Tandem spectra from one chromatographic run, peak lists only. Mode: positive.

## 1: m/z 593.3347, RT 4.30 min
593.332/100
133.087/18
591.310/16
590.307/16
466.235/13
89.061/13
146.093/13
590.833/12
346.189/11
343.165/9
509.217/8
548.237/8
87.045/8
465.231/7
591.219/7
573.343/7
583.711/7
204.768/7
467.229/6
547.222/6
151.118/6
177.110/6
381.754/6
306.203/6
167.096/5
455.138/5
190.122/5
264.118/5

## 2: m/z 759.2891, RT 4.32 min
759.295/100
583.251/28
297.123/24
199.130/18
741.285/18
723.254/14
524.242/14
298.141/14
269.124/13
339.140/13
353.224/12
252.129/11
383.162/11
155.103/10
473.156/10
397.141/9
523.226/9
676.419/9
509.225/9
131.084/9
270.154/9
279.176/9
642.820/9
565.247/8
682.323/8
336.074/8
507.215/8
319.133/8

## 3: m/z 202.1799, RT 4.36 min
202.182/100
174.184/36
184.165/20
156.175/8
143.971/8
125.962/6
162.007/6
178.984/6

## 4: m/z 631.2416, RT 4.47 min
345.145/100
89.058/19
629.182/19
631.237/17
346.146/12
133.085/12
177.114/11
108.920/11
393.266/9
232.129/8
276.158/8
472.283/8
254.143/8
240.123/7
269.031/7
86.061/7
494.288/7
513.204/6
526.543/6
210.104/6
620.362/6
549.372/6
629.318/6
221.132/6
243.116/6
329.192/6
629.373/6
401.254/6

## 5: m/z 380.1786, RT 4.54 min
361.287/100
163.075/21
345.267/18
273.183/17
344.259/15
245.193/13
178.083/12
346.275/10
147.085/10
149.058/9
109.103/8
129.068/8
316.264/8
227.174/8
362.294/8
141.075/8
185.093/7
237.161/7
362.333/7
319.150/7
162.093/7
291.004/7
155.090/6
201.124/6
207.077/6
245.111/6
290.977/6
201.093/6

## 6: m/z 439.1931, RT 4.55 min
439.195/100
379.178/12
119.084/11
259.135/9
225.175/8
408.660/8
131.087/7
377.213/7
168.090/7
242.240/7
133.105/7
177.120/7
377.299/7
128.057/7
374.213/7
136.106/6
178.130/6
213.053/6
172.107/6
260.148/6
352.225/6
248.122/6
377.271/6
405.247/5
431.226/5
320.157/5
185.099/5
337.099/5

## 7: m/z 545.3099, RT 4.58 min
545.305/100
543.321/13
543.354/12
242.114/11
298.126/10
172.102/9
193.012/8
321.105/8
133.085/8
464.156/8
542.165/8
185.159/8
273.051/8
297.207/8
441.290/7
523.215/7
525.235/7
153.026/7
245.133/7
258.980/7
289.194/7
386.295/7
523.278/7
447.232/7
478.290/7
543.266/7
119.082/6
186.087/6

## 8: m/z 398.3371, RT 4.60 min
398.341/100
133.970/12
396.393/10
187.023/8
203.154/6
379.288/6
249.052/6
299.157/6
145.103/5
379.208/5
121.107/5
208.973/5
313.163/5
356.986/5
363.294/5
217.192/5
264.070/5
120.082/4
155.027/4
349.765/4
177.009/4
271.162/4
345.081/4
335.131/4
381.195/4
151.941/3
242.166/3
270.081/3

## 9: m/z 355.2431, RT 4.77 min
355.241/100
339.256/12
313.182/10
93.069/8
169.099/8
258.168/7
123.079/7
173.087/6
202.120/6
277.080/6
211.113/6
255.204/6
171.013/6
213.125/5
210.082/5
238.871/5
263.138/5
295.185/5
163.108/4
175.152/4
295.157/4

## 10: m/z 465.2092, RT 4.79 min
465.214/100
145.099/19
405.188/16
421.146/14
221.154/13
111.079/11
188.140/11
183.116/10
401.069/10
155.100/10
300.036/10
462.281/10
259.996/10
325.203/9
346.169/9
407.218/9
132.091/9
261.024/9
261.154/9
301.220/9
386.221/9
117.069/8
209.127/8
323.241/8
225.126/8
149.134/7
204.113/7
313.350/7

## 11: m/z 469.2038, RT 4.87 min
469.200/100
467.275/41
409.185/26
147.115/24
467.216/16
407.210/10
349.173/9
467.408/7
347.178/7
119.083/6
389.215/6
148.120/6
299.255/6
410.194/6
350.166/5
237.172/5
454.695/5
351.252/5
463.678/5
217.034/4
323.044/4
141.957/4
118.071/4
129.010/4
432.192/4
387.225/4
451.288/4
326.146/4

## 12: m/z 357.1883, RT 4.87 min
357.186/100
238.138/9
187.058/9
355.271/8
355.301/8
355.200/8
107.965/7
217.200/6
341.248/6
355.235/6
133.106/6
250.044/6
121.095/6
150.062/6
171.134/5
216.183/5
203.171/5
240.233/5
255.180/5
295.160/5
312.002/5
111.119/5
123.121/4
177.034/4
295.037/4
336.667/4
193.118/4
339.234/4

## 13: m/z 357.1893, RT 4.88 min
357.187/100
355.145/5
149.134/5
137.066/5
209.014/5
175.144/5
179.053/5
174.138/4
323.083/4
84.080/4
161.135/4
199.095/4
149.094/4
251.205/4
254.257/4
193.084/4
215.183/4
221.159/4
133.060/4
217.194/4
119.084/3
176.158/3
336.388/3
105.067/3
222.158/3
298.235/3
247.171/3
135.114/3

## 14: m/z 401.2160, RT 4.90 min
401.218/100
379.004/13
359.066/11
125.906/10
262.942/8
378.014/8
399.225/8
357.168/7
383.339/7
112.118/7
357.999/6
147.077/6
346.994/6
343.202/6
387.158/6
231.063/6
297.986/6
368.006/6
134.975/5
167.142/5
115.960/5
185.001/5
341.200/5
221.153/5
189.168/5
241.122/5
243.024/5
327.278/4

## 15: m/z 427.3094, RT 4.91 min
171.137/100
172.141/17
409.278/15

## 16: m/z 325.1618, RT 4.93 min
325.165/100
323.185/42
265.141/39
263.166/16
288.197/11
169.104/10
205.124/10
309.134/8
238.156/7
266.143/7
226.091/7
303.164/6

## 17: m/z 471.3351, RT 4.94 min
171.137/100
453.306/16
172.142/10
454.313/5

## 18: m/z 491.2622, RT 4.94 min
489.266/100
491.269/61
489.217/12
191.052/10
224.997/10
253.161/9
157.100/9
235.005/8
345.357/8
171.125/8
225.128/8
423.660/8
432.260/8
475.317/8
458.140/7
138.136/7
388.113/7
127.078/7
409.154/7
107.008/7
359.031/7
419.175/7
289.332/6
463.200/6
483.114/6
145.045/6
172.950/6
199.020/6

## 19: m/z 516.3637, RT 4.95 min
171.138/100
514.358/21
497.333/17
172.141/13
133.086/5
89.060/4

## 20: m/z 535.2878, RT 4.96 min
535.289/100
533.293/21
439.269/17
357.251/10
171.135/9
339.251/6
419.171/6
459.253/6
201.019/6
533.177/6
102.095/6
243.025/6
358.262/6
278.181/5
429.301/5
364.014/5
89.058/5
454.256/5
287.132/5
371.105/5
83.078/5
439.204/5
496.277/5
419.267/4
148.099/4
523.616/4
531.219/4
159.113/4

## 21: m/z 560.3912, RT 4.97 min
171.138/100
558.386/27
541.357/14
172.141/9
89.059/5
133.085/5

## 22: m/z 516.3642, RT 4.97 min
171.138/100
514.357/19
497.332/16
172.142/12
498.340/5
89.060/4
133.086/4

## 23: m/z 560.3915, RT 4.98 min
171.138/100
558.383/37
541.356/23
172.141/10
542.361/6
89.059/4

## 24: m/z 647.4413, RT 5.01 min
171.138/100
647.442/19
172.141/11
133.086/9
629.413/9
89.060/6

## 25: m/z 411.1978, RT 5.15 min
411.202/100
409.221/57
149.134/14
349.197/12
351.179/10
291.160/8
395.317/6
217.116/6
233.157/6
390.080/5
157.096/5
353.702/5
351.128/5
361.998/5
109.098/5
289.186/5
252.196/5
317.125/4
405.165/4
149.105/4
189.110/4
189.163/4
200.025/4
277.002/4
107.086/4
121.097/4
225.159/4
150.135/3

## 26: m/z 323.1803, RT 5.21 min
323.180/100
263.170/13
277.139/10
179.143/9
222.121/8
90.055/8
155.104/8
123.119/8
289.091/8
129.099/7
241.173/7
155.031/6
319.727/6
321.282/6
305.190/6
321.185/6
221.098/5

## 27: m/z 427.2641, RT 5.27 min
285.240/100
286.246/27
408.249/17
254.249/13
365.207/11
285.129/9
216.067/6
123.113/4
380.142/4
305.031/4
83.089/4

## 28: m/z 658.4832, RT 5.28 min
117.090/100
175.132/71
176.136/40
233.174/31
357.151/24
343.133/23
655.330/18
292.219/14
291.220/12
655.235/12
349.265/11
371.220/11
425.312/11
596.293/10
653.921/10
649.363/10
252.198/9
362.135/9
350.195/8
415.254/8
135.094/8
439.193/8
358.290/8
483.358/8
369.165/7
656.828/7
207.026/7
347.148/7

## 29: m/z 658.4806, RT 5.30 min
117.092/100
175.132/49
233.175/39
101.096/13
349.257/9
656.334/8
350.259/8
291.211/8
359.095/7
367.271/7
175.156/7
203.174/7
254.141/7
337.007/7
388.682/7
407.300/7
233.143/6
219.046/6
633.285/6
437.357/6
585.204/6
630.371/6
655.418/6
373.189/5
367.232/5
467.261/5
504.240/5
648.345/5

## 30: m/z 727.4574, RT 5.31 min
415.280/100
416.294/25
433.291/21
725.333/14
357.273/14
415.232/9
393.300/8
359.281/7
335.166/7
666.345/7
434.302/6
177.111/6
703.300/6
331.199/5
277.224/5
547.240/5
221.127/5
567.274/5
209.155/5
671.351/5
627.335/5
665.311/5
273.264/4
545.239/4
322.261/4
337.141/4
594.377/4
725.771/4

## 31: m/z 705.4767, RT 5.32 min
357.278/100
358.283/25
357.228/11
359.286/10
215.180/8
261.179/7
167.106/6
339.260/6
371.156/6
276.210/5
181.125/5
243.212/5
247.171/5
177.164/5
135.116/4
375.289/4
185.150/4
415.284/4
163.161/4
457.269/4

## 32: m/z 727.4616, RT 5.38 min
415.281/100
416.283/23
433.291/21
725.330/7
131.083/5
434.300/5
385.238/4
413.268/4

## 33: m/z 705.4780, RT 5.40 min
357.277/100
358.281/42
355.261/25
373.273/16
339.270/10
375.284/9
359.274/8
215.185/7
177.164/7
275.199/6
181.120/6
169.100/6
243.215/6
159.115/6
177.132/5
263.194/5
407.153/5
285.183/5
357.147/5
161.132/5
642.847/4

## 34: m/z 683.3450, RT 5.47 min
357.149/100
371.160/69
358.154/25
372.181/23
559.288/13
89.064/12
213.169/11
373.167/11
136.082/11
273.223/11
133.105/10
124.081/10
335.168/10
195.098/9
109.861/9
579.579/9
401.130/9
518.211/9
592.863/9
681.319/9
157.099/8
319.140/8
359.145/8
613.266/8
681.372/8
175.076/8
508.505/8
518.172/8

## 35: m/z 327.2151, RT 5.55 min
327.214/100
185.023/13
171.011/9
325.163/7
166.084/6
91.052/5
109.101/4
161.134/4
250.178/4
310.286/4
325.275/4
225.144/4
275.147/3

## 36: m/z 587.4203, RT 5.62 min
199.169/100
569.394/14
200.174/13
587.421/11
133.087/6
177.112/4

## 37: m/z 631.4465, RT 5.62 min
199.169/100
631.446/16
200.173/14
613.416/10
89.061/6
133.086/6

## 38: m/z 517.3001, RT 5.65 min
517.297/100
515.354/7
472.205/6
459.284/6
477.190/5
199.145/5
468.719/5
474.184/4
210.112/4
515.393/4
319.132/4
265.159/4
468.285/4
186.132/4
345.149/4
379.120/4
447.154/4
276.204/4
81.070/3
142.062/3
176.114/3
395.241/3
463.309/3
156.102/3
184.070/3
450.166/3
475.206/3
314.712/3

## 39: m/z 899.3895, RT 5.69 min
899.395/100
897.415/27
253.156/20
896.548/18
897.365/17
872.158/12
267.212/11
779.350/11
280.157/11
479.233/10
838.384/10
205.073/10
221.138/10
659.287/10
747.373/10
564.549/10
839.354/10
200.159/9
313.266/9
335.226/9
338.226/9
451.240/9
821.600/9
840.923/9
598.314/9
812.468/9
837.949/9
349.208/9

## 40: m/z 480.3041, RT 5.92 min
339.289/100
480.307/46
340.294/22
462.299/14
308.293/10
419.255/7
309.300/5

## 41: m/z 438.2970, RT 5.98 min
177.162/100
438.292/63
266.284/29
98.983/20
111.109/19
191.179/18
155.013/17
379.204/16
302.190/15
317.203/15
221.790/14
421.335/14
378.795/13
119.082/12
284.288/12
93.067/12
224.171/12
297.277/12
423.330/12
153.059/11
268.052/11
285.295/11
178.172/11
217.191/11
433.190/11
131.093/10
238.076/10
267.283/10

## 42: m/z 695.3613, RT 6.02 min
695.357/100
552.534/40
517.278/18
635.336/17
159.114/16
692.389/15
553.537/14
637.321/13
693.343/11
155.098/11
634.328/11
636.324/10
131.084/10
327.305/9
484.231/9
555.311/9
577.277/9
516.307/8
693.557/8
524.533/8
686.439/8
153.076/8
375.256/8
397.237/7
575.298/7
615.330/7
546.842/7
599.136/7

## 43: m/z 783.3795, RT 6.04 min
783.379/100
781.401/85
541.314/20
723.361/19
663.328/17
724.358/17
781.538/17
721.370/17
133.086/16
155.100/14
159.122/13
483.285/13
662.416/11
768.539/10
87.040/10
663.391/10
781.326/10
543.307/10
85.106/9
195.143/9
723.481/9
601.343/9
702.356/9
722.398/9
729.404/9
661.706/9
163.096/8
603.322/8

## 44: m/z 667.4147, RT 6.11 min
667.413/100
177.112/75
89.061/70
247.204/56
133.083/53
199.124/39
221.132/37
665.408/34
134.086/32
665.765/31
117.093/30
144.080/28
248.137/27
124.086/25
291.236/25
219.122/25
102.069/24
209.116/23
386.223/22
166.091/22
660.085/22
323.864/21
85.098/21
243.125/21
451.230/21
190.121/19
293.172/19
628.815/19

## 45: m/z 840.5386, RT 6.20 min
840.539/100
837.504/9
838.007/7
227.202/3
228.201/3
838.502/3
836.592/3
639.365/2
837.596/1
89.061/1

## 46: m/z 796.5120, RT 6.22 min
796.511/100
793.978/6
793.477/5
595.330/3
794.478/3
228.204/3
227.199/3
89.060/2
794.988/2

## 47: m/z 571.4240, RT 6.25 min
227.200/100
228.204/14
553.394/13
571.424/8
89.060/5
133.086/5
554.397/4

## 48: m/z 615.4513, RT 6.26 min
227.200/100
615.451/16
597.421/16
228.204/15
133.086/6
598.425/5
89.060/5

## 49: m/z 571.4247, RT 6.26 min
227.200/100
228.204/14
553.395/13
571.425/7
133.086/5
89.060/5

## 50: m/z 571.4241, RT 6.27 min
227.200/100
553.394/15
228.203/15
571.425/9
133.085/6
554.400/4

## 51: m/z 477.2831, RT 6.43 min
477.281/100
363.176/14
165.090/7
307.110/5
474.325/5
251.042/4
419.238/4
383.171/3
241.188/3
428.802/3
351.167/3
294.210/3
441.318/3
308.128/3
475.311/3
269.064/3
292.120/3
434.221/3
171.012/2
166.095/2
167.107/2
89.060/2
185.036/2
277.209/2
351.133/2
417.212/2
255.214/2
379.258/2

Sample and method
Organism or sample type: Homo sapiens
Acquired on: maXis impact HD
Preparation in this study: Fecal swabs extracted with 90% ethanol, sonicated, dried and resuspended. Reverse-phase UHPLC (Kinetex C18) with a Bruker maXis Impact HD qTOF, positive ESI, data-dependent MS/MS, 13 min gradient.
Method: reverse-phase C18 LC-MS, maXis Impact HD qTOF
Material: stool (fecal swab)
Extract: 90% ethanol-water
Project: American Gut Phase 1 - Metabolomics
